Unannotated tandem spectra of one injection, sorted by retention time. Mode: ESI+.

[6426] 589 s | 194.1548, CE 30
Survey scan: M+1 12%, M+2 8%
98.0601	1
135.0446	2
194.1546	100

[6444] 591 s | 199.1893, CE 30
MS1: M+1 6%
74.0967	1
83.0859	1
84.0892	1
199.1895	100

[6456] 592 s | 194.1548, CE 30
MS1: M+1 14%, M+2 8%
98.0602	1
135.0447	2
194.1547	100

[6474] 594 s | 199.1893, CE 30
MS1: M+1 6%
74.0967	1
83.0859	1
84.0891	1
199.1894	100

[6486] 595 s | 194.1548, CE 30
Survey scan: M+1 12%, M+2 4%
98.0603	1
135.0445	3
194.1547	100

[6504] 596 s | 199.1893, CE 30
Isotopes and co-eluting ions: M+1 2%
74.0966	1
83.0858	1
199.1895	100

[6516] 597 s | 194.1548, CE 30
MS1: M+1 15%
98.0601	1
135.0442	2
194.1547	100

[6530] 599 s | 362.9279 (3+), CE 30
90.9770	100
158.9647	74
226.9523	43

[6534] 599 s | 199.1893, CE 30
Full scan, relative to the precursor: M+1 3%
74.0967	1
83.0857	1
111.1173	1
199.1894	100

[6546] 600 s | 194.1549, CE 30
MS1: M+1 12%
98.0603	1
135.0444	2
194.1547	100

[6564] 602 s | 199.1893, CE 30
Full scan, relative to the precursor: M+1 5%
74.0966	1
100.0760	1
199.1894	100

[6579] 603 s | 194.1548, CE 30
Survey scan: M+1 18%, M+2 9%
84.0447	1
135.0446	3
194.1547	100

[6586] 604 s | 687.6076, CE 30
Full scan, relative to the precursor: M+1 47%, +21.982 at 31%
90.9768	1
155.0707	1
279.2303	2
431.3702	5
445.2123	1
687.6075	100

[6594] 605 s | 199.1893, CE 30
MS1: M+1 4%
74.0966	1
83.0857	1
199.1894	100

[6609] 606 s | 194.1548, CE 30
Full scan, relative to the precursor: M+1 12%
98.0603	1
135.0443	2
194.1547	100

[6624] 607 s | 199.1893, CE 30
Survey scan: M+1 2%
74.0967	1
83.0858	1
199.1894	100

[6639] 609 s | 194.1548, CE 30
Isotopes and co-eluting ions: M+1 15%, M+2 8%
98.0602	1
135.0445	2
194.1547	100

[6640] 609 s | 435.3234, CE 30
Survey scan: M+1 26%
70.8982	61
71.8862	58
137.1745	59
304.1569	71
304.1912	100

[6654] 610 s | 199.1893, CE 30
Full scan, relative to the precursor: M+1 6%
74.0965	1
83.0858	1
111.1172	1
199.1894	100

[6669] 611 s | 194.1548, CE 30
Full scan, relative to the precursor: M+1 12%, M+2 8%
98.0602	1
135.0444	2
194.1546	100

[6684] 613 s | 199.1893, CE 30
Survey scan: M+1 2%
74.0967	1
199.1894	100

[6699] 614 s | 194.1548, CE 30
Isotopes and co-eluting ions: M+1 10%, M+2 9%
135.0446	2
194.1547	100

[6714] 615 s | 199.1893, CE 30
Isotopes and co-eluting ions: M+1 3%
74.0966	1
111.1172	1
199.1894	100

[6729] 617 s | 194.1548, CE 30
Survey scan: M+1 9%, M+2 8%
135.0442	3
194.1546	100

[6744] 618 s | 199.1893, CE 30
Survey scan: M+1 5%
74.0969	1
83.0860	1
199.1894	100

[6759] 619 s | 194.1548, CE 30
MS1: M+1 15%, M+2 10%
98.0603	1
135.0446	2
194.1547	100

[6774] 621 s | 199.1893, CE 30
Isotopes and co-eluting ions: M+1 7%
74.0966	1
199.1895	100

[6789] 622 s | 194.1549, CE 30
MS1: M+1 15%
98.0602	1
135.0446	2
194.1547	100

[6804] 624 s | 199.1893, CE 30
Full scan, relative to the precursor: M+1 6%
74.0966	1
111.1172	1
199.1895	100

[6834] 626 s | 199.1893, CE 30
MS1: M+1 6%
74.0967	1
83.0858	1
100.0763	1
199.1894	100

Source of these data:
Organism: Homo sapiens
MS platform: Thermo Q Exactive Plus Orbitrap
This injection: time: time point 15; method: CSH, positive mode; material: jejunum lumen supernatant; factor: Time point 15
Data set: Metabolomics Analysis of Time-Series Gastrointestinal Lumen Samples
